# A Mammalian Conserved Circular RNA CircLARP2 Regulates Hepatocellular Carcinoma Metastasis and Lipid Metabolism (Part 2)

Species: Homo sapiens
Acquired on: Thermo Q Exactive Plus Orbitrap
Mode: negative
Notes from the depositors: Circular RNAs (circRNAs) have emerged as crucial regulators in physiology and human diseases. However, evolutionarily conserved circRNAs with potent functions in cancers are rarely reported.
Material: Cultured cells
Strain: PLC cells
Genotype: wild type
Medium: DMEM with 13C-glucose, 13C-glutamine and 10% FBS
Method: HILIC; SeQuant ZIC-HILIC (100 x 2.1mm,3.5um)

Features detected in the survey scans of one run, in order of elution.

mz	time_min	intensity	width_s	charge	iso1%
818.592	9.72	3.2e5	3	1	47
762.563	9.72	2.8e5	3	1	29
831.635	9.72	2.2e5	3	1	84
830.631	9.72	1.8e5	3	-	-
829.628	9.72	1.5e5	3	-	-
753.554	9.72	1.0e6	3	1	41
765.596	9.72	2.7e5	3	1	53
763.591	9.72	1.9e5	3	1	64
835.648	9.72	1.5e5	3	1	44
769.609	9.72	1.5e5	3	1	19
818.532	9.74	2.7e5	3	1	52
816.613	9.75	4.5e5	3	-	-
248.960	9.75	2.2e5	3	-	-
768.555	9.75	2.0e5	6	-	-
819.624	9.77	2.7e5	3	1	40
817.616	9.77	2.5e5	3	1	45
803.641	9.79	4.9e5	4	1	64
801.634	9.79	3.1e5	4	-	-
802.637	9.79	2.8e5	4	-	-
858.584	9.79	2.3e5	4	1	43
800.631	9.79	2.0e5	4	-	-
793.607	9.79	8.3e5	3	1	44
807.654	9.79	4.1e5	4	1	41
799.627	9.79	1.6e5	3	-	-
764.582	9.82	3.0e5	3	1	46
777.625	9.82	1.6e5	3	1	76
729.555	9.83	3.4e5	5	-	-
794.533	9.83	1.5e5	6	1	60
713.572	9.84	3.2e5	3	-	-
714.576	9.84	2.6e5	3	-	-
794.571	9.84	2.1e5	3	1	52
710.562	9.84	2.1e5	3	-	-
703.539	9.85	6.5e5	3	1	40
715.579	9.85	3.0e5	3	1	62
712.569	9.85	2.6e5	3	-	-
711.566	9.85	2.1e5	3	-	-
118.030	9.85	2.1e5	8	-	-
768.517	9.85	5.1e5	3	1	48
159.975	9.85	3.0e5	6	1	9
121.029	9.86	2.2e5	15	-	-
730.537	9.86	1.9e5	3	1	40
836.504	9.86	1.7e5	3	1	43
116.928	9.86	9.7e5	6	-	-
102.932	9.86	6.1e5	6	1	3
132.868	9.86	2.0e5	7	-	-
195.033	9.86	1.7e5	7	-	-
131.944	9.87	3.5e5	6	-	-
248.960	9.87	8.6e5	3	1	5
316.948	9.87	5.0e5	3	1	7
180.973	9.87	4.4e5	3	1	4
384.935	9.88	2.0e5	3	1	8
198.931	9.88	1.7e5	4	-	-
776.559	9.88	1.5e5	3	1	59
395.389	9.89	6.2e5	2	1	28
397.396	9.89	2.2e5	2	1	28
401.409	9.89	2.1e5	2	1	23
399.403	9.89	2.0e5	2	1	25
403.416	9.89	1.7e5	2	1	24
768.555	9.89	2.3e5	3	1	53
875.680	9.89	1.8e5	3	1	54
931.628	9.89	1.5e5	3	1	55
863.640	9.90	5.9e5	3	1	51
610.541	9.90	5.5e5	3	1	45
861.634	9.90	4.2e5	3	1	74
612.548	9.90	1.7e5	3	1	35
624.589	9.90	1.5e5	3	1	35
858.624	9.90	3.8e5	3	1	61
853.678	9.94	1.5e5	5	1	61
847.658	9.94	5.0e5	5	-	-
851.671	9.95	3.0e5	5	-	-
832.608	9.96	7.5e5	5	1	56
835.618	9.96	6.5e5	5	1	52
849.665	9.96	4.9e5	5	1	55
846.655	9.96	4.3e5	5	-	-
848.661	9.96	4.0e5	5	-	-
845.651	9.96	3.9e5	5	-	-
844.648	9.96	3.7e5	5	-	-
843.645	9.96	2.4e5	5	-	-
842.641	9.96	2.2e5	5	-	-
806.592	9.99	3.5e5	3	1	53
128.950	10.03	1.8e5	4	-	-
116.921	10.04	7.7e5	5	-	-
588.898	10.04	3.1e5	3	-	-
859.672	10.05	1.5e5	3	-	-
924.651	10.05	1.5e5	3	1	58
855.660	10.07	5.5e5	3	1	60
923.648	10.08	2.4e5	3	-	-
815.553	10.10	1.5e5	3	1	62
747.565	10.11	5.1e5	3	1	46
812.543	10.11	4.6e5	4	1	51
759.606	10.11	2.9e5	3	-	-
758.602	10.11	2.6e5	3	-	-
760.609	10.11	2.4e5	3	-	-
756.596	10.11	2.3e5	3	-	-
757.599	10.11	2.3e5	3	-	-
761.612	10.11	2.3e5	3	1	74
880.530	10.11	2.2e5	4	1	43
642.531	10.11	1.8e5	3	1	47
754.590	10.11	1.6e5	3	-	-
652.564	10.11	1.6e5	2	1	57
